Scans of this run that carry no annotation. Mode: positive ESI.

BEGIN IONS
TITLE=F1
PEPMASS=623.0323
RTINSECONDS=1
289.932 5
290.915 5
331.942 11
351.952 6
353.945 5
393.963 21
395.958 4
413.970 14
415.966 14
455.984 18
457.979 6
475.990 19
477.986 32
540.003 93
541.007 9
558.016 30
559.016 4
623.033 100
END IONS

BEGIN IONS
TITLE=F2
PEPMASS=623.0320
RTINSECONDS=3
289.932 4
331.944 8
351.952 6
393.963 18
413.970 12
415.966 11
455.983 16
457.976 6
475.989 19
477.985 32
540.004 88
541.010 9
558.013 29
623.032 100
END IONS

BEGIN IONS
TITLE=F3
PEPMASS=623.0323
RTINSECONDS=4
290.912 4
329.950 4
331.942 7
351.950 6
393.961 17
413.970 9
415.966 10
455.982 13
475.989 15
477.985 30
540.005 76
541.008 8
558.014 26
623.032 100
END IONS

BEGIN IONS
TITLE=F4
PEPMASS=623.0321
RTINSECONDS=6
125.967 4
289.929 5
331.943 11
351.951 9
393.963 16
413.969 11
415.964 8
455.983 18
457.979 5
475.988 17
477.985 30
478.984 4
540.004 87
541.009 10
558.014 25
559.018 4
623.032 100
END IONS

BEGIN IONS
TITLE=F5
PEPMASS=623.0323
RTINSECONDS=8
289.931 4
331.943 10
351.950 8
393.963 17
413.971 12
415.964 9
455.983 14
457.977 4
475.989 17
477.984 33
540.004 87
541.008 7
558.014 27
623.031 100
END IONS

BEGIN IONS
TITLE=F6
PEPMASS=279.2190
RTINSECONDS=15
67.020 7
84.050 19
107.061 6
116.044 6
128.044 7
150.067 6
164.969 8
180.083 8
181.992 6
191.070 9
194.980 12
196.963 6
197.098 5
215.946 6
218.913 5
221.001 100
222.008 7
222.109 6
END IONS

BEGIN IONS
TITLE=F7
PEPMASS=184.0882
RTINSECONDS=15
68.017 4
81.015 3
82.022 5
83.030 2
95.032 100
96.037 5
102.027 4
111.029 1
122.046 4
123.053 25
124.056 1
138.078 75
139.081 6
184.089 1
END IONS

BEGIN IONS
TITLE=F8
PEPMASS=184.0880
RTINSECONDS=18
68.017 3
81.014 2
82.022 5
83.029 2
95.032 100
96.037 7
102.027 4
111.028 1
122.045 4
123.053 29
124.057 2
138.079 84
139.081 7
END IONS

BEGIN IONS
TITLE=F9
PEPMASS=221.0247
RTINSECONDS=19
72.048 10
84.014 8
86.066 8
87.000 8
104.080 100
105.087 8
109.004 6
122.034 5
126.029 6
138.029 17
140.046 9
143.012 10
144.042 13
158.058 21
168.043 7
186.055 27
187.058 5
END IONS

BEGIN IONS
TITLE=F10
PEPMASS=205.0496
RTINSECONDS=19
70.034 18
71.027 13
72.049 14
84.017 7
87.000 5
88.056 12
96.017 6
99.018 6
112.046 13
115.010 5
116.045 18
121.021 4
132.029 12
138.034 14
158.107 27
203.129 6
205.050 100
END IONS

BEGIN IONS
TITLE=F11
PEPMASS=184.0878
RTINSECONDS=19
68.017 3
81.015 2
82.022 5
83.029 2
95.032 100
96.036 6
102.027 4
111.029 2
122.046 5
123.053 28
124.057 2
138.078 80
139.081 6
184.087 1
END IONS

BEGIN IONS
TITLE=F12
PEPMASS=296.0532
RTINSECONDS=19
70.033 4
71.041 2
72.048 2
86.067 27
87.069 3
95.031 2
104.079 100
105.084 6
112.869 1
116.044 22
118.059 5
130.025 5
161.973 3
230.119 2
236.975 24
238.977 2
252.153 3
296.053 8
END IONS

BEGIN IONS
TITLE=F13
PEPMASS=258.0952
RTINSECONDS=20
71.041 2
86.066 24
87.070 1
98.956 14
104.079 64
105.083 3
124.014 64
124.974 100
125.017 3
125.978 2
126.040 3
142.987 2
166.041 13
184.053 60
185.057 3
258.094 6
END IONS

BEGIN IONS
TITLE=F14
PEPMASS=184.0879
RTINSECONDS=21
68.017 3
69.001 3
81.014 2
82.022 5
83.028 2
84.998 1
95.031 100
96.036 5
102.027 3
111.028 2
111.066 1
122.045 4
123.053 26
124.057 1
124.974 2
138.078 75
139.081 7
184.086 1
END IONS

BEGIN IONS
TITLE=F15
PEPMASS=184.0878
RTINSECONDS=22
68.018 5
70.033 5
71.018 5
82.022 7
83.019 3
95.032 100
96.035 6
102.027 5
104.079 4
110.008 4
111.065 6
116.044 3
122.045 8
123.053 27
138.078 69
139.081 7
141.078 13
148.017 4
END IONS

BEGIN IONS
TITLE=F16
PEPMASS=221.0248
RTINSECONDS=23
69.040 7
72.048 20
74.028 9
84.013 20
84.050 9
86.066 100
87.069 10
90.025 9
96.015 11
104.025 12
130.039 54
132.020 39
138.030 22
143.009 8
155.067 7
157.053 13
158.037 54
158.060 26
END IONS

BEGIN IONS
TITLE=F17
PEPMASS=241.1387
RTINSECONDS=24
70.033 1
84.051 5
98.067 1
112.023 1
113.008 1
114.029 1
116.045 1
116.081 1
126.032 1
126.066 1
128.082 5
144.078 2
168.080 2
196.078 12
197.081 1
213.142 1
241.139 100
END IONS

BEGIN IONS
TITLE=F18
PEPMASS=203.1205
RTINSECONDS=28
69.038 8
84.014 2
86.066 100
98.031 5
98.069 3
98.946 8
114.027 7
116.044 2
130.040 25
131.041 3
140.026 3
142.026 4
142.056 3
144.042 2
157.055 12
158.059 2
158.095 7
178.015 2
END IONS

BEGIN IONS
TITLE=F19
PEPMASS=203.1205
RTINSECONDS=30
84.014 17
86.030 3
86.067 100
87.072 7
96.015 3
109.048 3
114.029 15
114.973 3
116.040 4
124.965 4
128.038 4
130.040 13
132.055 3
142.026 10
144.056 4
157.054 9
158.095 5
161.057 3
END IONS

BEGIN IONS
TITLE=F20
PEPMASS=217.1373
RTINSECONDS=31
70.033 31
72.049 100
73.050 4
83.055 5
84.012 3
87.015 3
98.032 3
116.044 70
117.050 4
118.047 4
130.973 4
145.049 3
152.966 8
154.001 3
155.063 3
170.974 10
188.989 10
206.999 5
END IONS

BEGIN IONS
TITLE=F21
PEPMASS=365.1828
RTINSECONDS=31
86.066 10
96.015 6
128.082 7
164.085 49
168.045 15
168.081 13
194.098 17
196.115 21
203.121 10
212.111 31
213.109 7
216.069 10
230.122 92
231.125 10
281.136 100
282.140 12
311.148 17
329.159 33
END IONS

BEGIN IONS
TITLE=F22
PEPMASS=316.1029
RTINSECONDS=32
84.025 3
86.066 1
102.027 2
110.008 10
128.020 4
138.042 25
139.044 2
166.040 100
167.041 6
168.043 1
180.055 1
184.051 23
185.054 1
208.054 1
213.052 6
216.058 2
225.052 2
268.096 2
END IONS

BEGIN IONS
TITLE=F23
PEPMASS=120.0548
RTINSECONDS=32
77.007 43
78.011 7
91.024 41
92.028 8
93.042 5
95.020 31
96.022 5
102.019 7
103.026 100
104.030 13
105.017 38
106.020 3
118.039 9
120.054 21
END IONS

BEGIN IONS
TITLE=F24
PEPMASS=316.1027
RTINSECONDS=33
84.025 3
110.008 9
120.055 3
128.020 3
138.042 29
139.044 2
166.039 100
167.043 8
180.056 1
184.052 23
185.055 1
213.052 4
216.059 2
225.051 1
268.097 1
END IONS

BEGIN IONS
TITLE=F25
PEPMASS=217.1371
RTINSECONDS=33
70.033 29
71.038 3
72.049 100
84.014 4
86.066 14
88.082 5
95.060 3
110.042 4
116.044 81
117.048 5
118.057 5
128.041 4
130.042 4
142.025 5
142.108 4
152.962 4
202.123 4
206.998 3
END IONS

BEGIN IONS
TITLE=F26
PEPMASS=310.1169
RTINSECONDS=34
96.999 5
103.026 11
105.043 5
112.012 6
120.055 100
121.059 13
128.044 5
130.039 8
131.026 6
132.056 32
144.056 9
161.046 9
162.069 12
166.064 31
213.106 11
246.097 10
264.109 27
292.104 14
END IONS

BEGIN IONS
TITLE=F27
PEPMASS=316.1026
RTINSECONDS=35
84.025 3
86.067 1
110.008 8
120.054 8
128.020 3
132.059 1
138.042 25
139.044 1
142.100 1
153.008 1
162.045 1
166.039 100
167.043 7
180.055 2
184.052 17
208.052 1
213.053 2
216.060 3
END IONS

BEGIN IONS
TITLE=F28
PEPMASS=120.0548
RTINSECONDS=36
65.007 1
77.007 42
78.011 13
80.017 2
91.025 59
92.028 4
93.026 1
93.041 3
95.021 27
96.023 5
102.018 8
103.026 100
104.030 16
105.017 39
106.022 2
117.032 4
118.039 11
120.054 22
END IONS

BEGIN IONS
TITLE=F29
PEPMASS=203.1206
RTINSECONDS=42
69.037 4
83.031 5
86.066 100
97.984 4
98.067 4
116.974 3
132.077 27
156.116 10
158.095 22
166.995 4
END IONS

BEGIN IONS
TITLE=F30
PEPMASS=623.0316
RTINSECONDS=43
289.930 5
331.944 7
351.950 6
393.964 14
413.972 10
415.965 7
455.982 15
457.981 4
475.989 15
477.985 27
540.005 75
541.006 8
558.016 22
623.031 100
END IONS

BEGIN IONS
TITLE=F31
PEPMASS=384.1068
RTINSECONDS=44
136.037 14
148.039 2
162.056 24
163.058 3
188.037 17
189.038 2
192.032 17
193.035 1
205.050 4
206.049 10
207.052 1
216.036 1
234.045 15
235.047 2
252.058 100
253.060 7
254.066 2
384.107 3
END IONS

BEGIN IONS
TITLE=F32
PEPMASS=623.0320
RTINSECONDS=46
289.930 5
331.943 11
351.952 5
373.957 4
393.963 19
413.969 11
415.965 9
455.982 14
475.989 18
477.985 27
540.003 81
541.006 8
558.014 26
623.032 100
END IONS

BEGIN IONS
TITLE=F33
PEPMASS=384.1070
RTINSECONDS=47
120.053 1
136.037 16
148.039 3
162.055 27
163.057 2
188.037 16
192.031 14
205.049 2
206.048 11
216.035 1
234.046 14
235.048 2
252.057 100
253.060 10
254.064 1
301.105 1
384.106 3
END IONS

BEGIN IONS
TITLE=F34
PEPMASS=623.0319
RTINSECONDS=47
289.930 4
331.943 8
351.950 6
353.945 4
393.963 16
413.970 9
415.966 9
455.983 15
457.980 3
475.989 17
477.985 27
540.002 74
541.007 8
558.014 25
623.032 100
END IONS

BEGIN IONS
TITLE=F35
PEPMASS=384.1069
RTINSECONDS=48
120.055 2
136.037 18
148.038 2
162.056 26
163.058 3
188.037 17
189.037 2
192.032 17
205.050 3
206.049 13
207.051 1
234.045 18
235.048 2
252.058 100
253.060 12
254.063 2
301.106 3
384.106 2
END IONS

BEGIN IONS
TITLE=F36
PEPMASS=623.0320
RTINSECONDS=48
331.942 6
351.950 6
393.962 14
413.969 10
415.966 9
455.982 15
475.988 14
477.985 26
540.003 75
541.005 7
558.014 22
623.032 100
END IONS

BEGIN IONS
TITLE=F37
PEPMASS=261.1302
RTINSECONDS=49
84.014 100
84.048 9
86.066 85
102.026 24
117.046 9
128.045 13
131.062 10
132.077 74
137.022 31
140.047 13
144.069 7
145.078 7
159.094 15
172.990 8
183.096 9
197.111 34
214.127 12
243.116 12
END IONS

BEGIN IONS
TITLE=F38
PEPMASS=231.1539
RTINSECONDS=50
69.038 8
70.034 12
72.049 4
79.022 4
84.997 10
86.066 100
87.071 6
116.044 9
129.043 6
133.077 4
136.036 7
141.043 4
153.046 6
154.054 6
157.079 7
159.010 6
159.079 5
169.079 5
END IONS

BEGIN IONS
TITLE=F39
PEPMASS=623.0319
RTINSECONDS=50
289.934 4
331.944 10
351.952 6
393.964 17
395.961 4
413.969 11
415.966 11
455.982 16
457.974 4
475.990 19
477.985 32
540.004 86
541.008 9
558.016 25
623.031 100
END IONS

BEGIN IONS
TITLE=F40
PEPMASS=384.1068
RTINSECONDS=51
104.080 7
120.055 25
136.037 26
154.026 6
162.055 26
171.059 9
184.089 6
188.036 18
192.030 15
198.071 12
205.050 23
206.047 13
234.047 9
246.095 6
252.058 100
264.108 10
301.106 17
302.109 7
END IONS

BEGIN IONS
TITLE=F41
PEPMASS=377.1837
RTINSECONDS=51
84.013 5
109.002 5
116.044 11
136.038 10
150.069 13
154.994 9
174.054 5
180.080 7
198.093 19
199.103 5
202.091 16
215.124 4
216.105 100
217.111 6
242.088 6
293.136 36
341.162 27
359.169 4
END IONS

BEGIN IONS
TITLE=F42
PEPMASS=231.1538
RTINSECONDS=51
69.037 9
70.033 58
72.050 3
86.066 100
87.070 4
116.044 21
117.046 4
119.060 3
129.041 4
131.061 5
136.037 11
138.984 3
142.055 5
153.048 3
154.054 3
158.076 3
169.080 5
186.050 5
END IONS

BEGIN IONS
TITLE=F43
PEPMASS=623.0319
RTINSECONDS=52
289.931 5
290.913 4
331.944 9
333.940 4
351.950 6
373.953 4
393.964 14
413.970 11
415.967 9
455.981 14
457.981 6
475.987 14
477.984 27
478.982 4
540.004 78
541.006 9
558.014 27
623.032 100
END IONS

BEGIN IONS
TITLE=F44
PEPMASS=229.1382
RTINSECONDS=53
69.037 8
70.033 100
71.035 6
86.066 49
93.041 2
116.044 32
117.045 2
118.893 2
129.043 3
132.057 2
136.036 4
141.047 3
142.053 3
153.046 4
155.064 2
169.082 3
188.996 2
229.137 5
END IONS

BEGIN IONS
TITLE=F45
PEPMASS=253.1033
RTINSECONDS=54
86.066 3
103.027 10
105.044 4
120.055 100
121.059 16
121.999 3
131.023 5
140.010 5
144.056 5
146.037 3
146.073 5
153.078 3
162.072 3
166.064 18
167.053 3
183.014 4
195.093 7
206.087 4
END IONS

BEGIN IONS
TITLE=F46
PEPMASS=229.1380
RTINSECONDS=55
68.017 3
69.038 4
70.033 100
71.037 6
84.928 2
86.067 32
116.044 42
117.045 2
130.050 2
136.908 2
141.045 3
142.056 3
153.046 2
154.059 3
169.083 2
177.028 2
185.053 3
229.138 5
END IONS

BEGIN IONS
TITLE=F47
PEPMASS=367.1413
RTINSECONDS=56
118.040 9
130.040 14
132.056 17
144.057 35
146.037 68
147.040 8
156.058 27
170.037 17
172.038 11
183.072 13
188.051 100
189.054 11
218.046 8
229.081 44
258.097 15
276.110 9
303.121 10
332.101 18
END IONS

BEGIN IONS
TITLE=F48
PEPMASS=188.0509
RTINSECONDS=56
91.025 20
115.028 38
116.033 7
117.031 15
118.039 100
119.042 7
127.028 3
139.021 5
140.029 3
142.041 25
143.049 65
144.056 23
145.058 3
146.036 26
147.040 2
152.028 3
155.038 6
170.039 16
END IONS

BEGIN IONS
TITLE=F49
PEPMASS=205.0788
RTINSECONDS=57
91.025 7
115.027 16
116.033 3
117.033 11
118.039 98
119.042 6
130.040 16
132.056 28
142.041 22
143.049 38
144.057 41
145.061 3
146.036 100
147.040 8
155.037 3
159.070 16
170.038 19
188.051 14
END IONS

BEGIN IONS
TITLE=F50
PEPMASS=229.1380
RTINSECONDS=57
70.033 55
71.038 3
72.049 24
73.052 4
84.931 4
86.067 80
105.040 3
116.044 100
117.049 7
128.038 4
129.045 4
130.037 3
132.079 3
142.052 4
153.047 8
169.083 3
172.995 3
229.140 6
END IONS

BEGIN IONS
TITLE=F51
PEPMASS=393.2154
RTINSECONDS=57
96.016 12
146.036 9
164.085 58
188.050 29
194.098 10
196.079 10
196.114 19
212.108 18
216.104 14
230.122 100
231.127 11
231.152 10
263.160 8
309.169 79
339.181 15
355.179 13
357.191 25
375.205 8
END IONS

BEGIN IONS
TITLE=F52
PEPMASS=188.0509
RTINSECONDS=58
91.025 23
115.027 34
116.033 8
117.032 17
118.039 100
119.042 6
127.028 3
128.025 2
130.040 4
142.042 23
143.050 78
144.056 25
145.042 3
145.059 2
146.037 35
147.040 4
155.037 6
170.039 11
END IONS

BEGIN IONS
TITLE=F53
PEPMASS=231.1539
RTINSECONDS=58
69.038 8
70.033 26
72.049 48
84.014 4
84.931 4
86.066 100
87.070 5
116.043 83
117.045 9
118.060 5
131.063 4
132.078 7
133.078 5
142.053 8
149.035 5
157.078 4
167.068 4
169.079 5
END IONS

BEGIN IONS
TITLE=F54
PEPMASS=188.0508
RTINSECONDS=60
91.025 20
115.027 36
116.033 7
117.031 20
118.039 100
119.042 9
127.029 4
128.025 2
140.027 1
142.041 25
143.049 75
144.056 23
145.043 2
145.057 3
146.037 28
147.039 3
155.037 4
170.039 9
END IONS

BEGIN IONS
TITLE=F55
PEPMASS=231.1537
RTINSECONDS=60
70.033 19
72.048 35
84.015 6
86.066 100
116.044 62
117.047 5
118.059 3
129.046 4
130.039 3
131.061 3
132.064 3
133.078 3
141.047 3
142.051 3
145.042 2
155.065 4
160.992 2
173.048 4
END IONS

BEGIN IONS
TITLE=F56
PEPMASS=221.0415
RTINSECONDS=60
78.997 2
80.018 3
81.027 2
107.033 24
108.041 70
109.043 3
120.054 12
130.043 2
157.050 1
158.048 2
159.056 8
168.037 1
169.041 7
170.050 5
185.062 88
186.070 100
187.073 8
221.042 26
END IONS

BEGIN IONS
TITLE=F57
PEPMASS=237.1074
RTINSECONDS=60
91.024 3
103.027 10
105.043 15
115.028 5
117.029 7
118.039 2
119.047 3
120.055 100
121.058 7
130.040 16
131.024 3
132.056 56
133.059 6
135.057 4
148.987 2
166.064 11
178.055 5
192.082 26
END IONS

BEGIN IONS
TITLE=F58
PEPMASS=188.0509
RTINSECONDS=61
91.025 22
92.028 2
115.028 33
116.033 7
117.033 18
118.039 100
119.042 8
127.028 2
128.036 1
130.039 1
142.041 23
143.049 65
144.056 21
145.058 1
146.037 25
147.040 2
155.038 5
170.039 9
END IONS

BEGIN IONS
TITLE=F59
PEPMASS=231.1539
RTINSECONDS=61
70.034 31
72.049 13
84.931 5
86.067 100
87.071 7
91.025 4
100.048 5
116.044 71
117.044 4
118.054 4
131.061 5
135.027 4
138.068 10
142.053 5
143.059 5
157.079 4
160.994 5
188.995 4
END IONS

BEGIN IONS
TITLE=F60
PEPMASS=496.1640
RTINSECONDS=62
186.056 1
188.051 2
214.054 29
215.058 4
232.066 100
233.068 15
256.074 1
346.105 1
364.116 53
365.118 14
366.121 3
END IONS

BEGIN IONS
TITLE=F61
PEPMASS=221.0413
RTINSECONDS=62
80.018 3
81.030 3
107.033 19
108.041 72
109.045 6
120.055 7
133.043 2
145.038 2
146.047 2
158.048 3
159.058 8
160.063 2
169.042 11
170.050 6
185.063 100
186.070 85
187.077 9
221.040 16
END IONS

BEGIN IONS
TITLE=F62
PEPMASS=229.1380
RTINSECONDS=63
69.036 4
70.033 37
72.048 7
84.014 5
84.051 5
86.066 100
116.044 86
117.047 5
118.059 3
128.927 3
138.068 4
140.026 3
142.054 3
156.069 3
160.997 4
165.049 3
167.045 4
184.076 3
END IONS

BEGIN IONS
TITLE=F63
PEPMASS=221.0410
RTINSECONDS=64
107.034 20
108.041 100
120.056 9
122.035 6
142.053 7
147.056 5
154.984 6
159.060 15
168.035 6
169.044 11
170.049 7
185.062 93
186.070 84
187.072 12
204.082 6
221.042 34
END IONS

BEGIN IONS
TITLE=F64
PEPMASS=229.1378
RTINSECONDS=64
69.038 4
70.033 36
84.016 2
86.067 63
93.041 2
114.068 3
116.044 100
116.966 3
117.046 5
119.059 3
123.005 3
128.037 3
131.059 3
138.068 6
142.056 4
167.038 2
186.058 3
188.990 2
END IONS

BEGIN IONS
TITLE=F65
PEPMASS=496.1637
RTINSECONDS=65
186.056 1
214.054 27
215.058 2
232.066 100
233.069 14
234.069 2
364.116 53
365.118 10
366.122 2
END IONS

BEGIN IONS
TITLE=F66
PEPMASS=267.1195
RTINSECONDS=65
74.029 13
98.946 10
103.027 9
116.959 11
119.010 13
120.054 84
122.043 19
136.037 100
143.064 8
144.027 8
144.067 7
145.076 7
146.039 8
148.990 10
157.078 15
158.074 7
166.065 30
170.083 8
END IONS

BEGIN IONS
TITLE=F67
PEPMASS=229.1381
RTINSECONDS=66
69.039 4
70.033 36
71.038 3
86.066 43
98.030 3
105.041 4
116.045 100
117.045 3
119.060 2
129.045 2
131.045 2
138.071 3
154.919 2
154.978 3
156.061 3
186.055 2
188.990 4
196.088 5
END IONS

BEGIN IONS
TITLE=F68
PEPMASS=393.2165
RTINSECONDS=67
116.043 8
150.068 10
164.086 22
194.099 10
196.112 7
212.109 30
216.106 15
230.122 100
231.126 13
231.152 6
242.084 5
263.158 7
307.152 15
309.169 45
339.180 7
355.178 14
357.193 16
373.190 7
END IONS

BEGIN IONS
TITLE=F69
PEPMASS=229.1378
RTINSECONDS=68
70.033 37
71.037 4
86.067 41
87.069 3
97.036 2
105.043 3
116.044 100
117.047 3
119.060 2
129.044 2
136.965 3
140.022 3
140.083 2
153.050 2
154.978 2
167.064 2
172.035 3
196.088 3
END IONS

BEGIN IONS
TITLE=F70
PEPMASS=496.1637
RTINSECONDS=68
169.111 1
186.057 3
214.055 27
215.055 3
232.066 100
233.070 13
234.075 1
309.146 1
364.117 54
365.119 7
366.120 2
380.233 1
END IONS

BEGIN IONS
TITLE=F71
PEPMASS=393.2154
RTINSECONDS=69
116.044 8
128.083 8
150.069 10
164.086 21
196.116 13
198.095 11
212.110 31
216.105 10
230.123 100
231.126 11
242.088 8
248.136 10
263.159 7
307.152 28
309.170 43
310.173 8
355.177 19
357.190 12
END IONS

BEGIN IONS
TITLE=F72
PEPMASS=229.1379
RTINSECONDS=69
69.037 3
70.033 33
86.067 37
116.044 100
117.048 5
131.052 2
142.053 2
147.019 3
153.050 2
154.058 2
155.064 3
191.002 3
196.092 5
END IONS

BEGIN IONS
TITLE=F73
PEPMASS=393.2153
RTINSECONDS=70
86.065 8
116.043 5
150.068 7
164.086 16
194.099 8
196.115 15
212.111 31
216.104 9
230.122 100
231.126 9
263.162 7
307.152 15
309.169 49
310.175 6
311.179 4
339.180 8
355.178 16
357.194 13
END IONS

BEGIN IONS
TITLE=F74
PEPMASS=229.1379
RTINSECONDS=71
70.033 33
77.008 2
84.933 2
86.067 44
109.039 2
116.044 100
117.046 2
122.981 2
140.962 2
142.054 2
143.059 6
145.076 4
148.987 2
154.057 2
169.045 3
196.088 4
219.004 2
END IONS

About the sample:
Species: Russula americana or rhodocephala
Acquired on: impact HD
Study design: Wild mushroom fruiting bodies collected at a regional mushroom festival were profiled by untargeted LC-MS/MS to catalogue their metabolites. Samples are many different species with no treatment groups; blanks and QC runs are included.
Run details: setting: wild collected, mushroom festival, rural; extract: methanol; material: mushroom fruiting body tissue
Title: Mount Pisgah Mushrooms 2019 Samples
Repository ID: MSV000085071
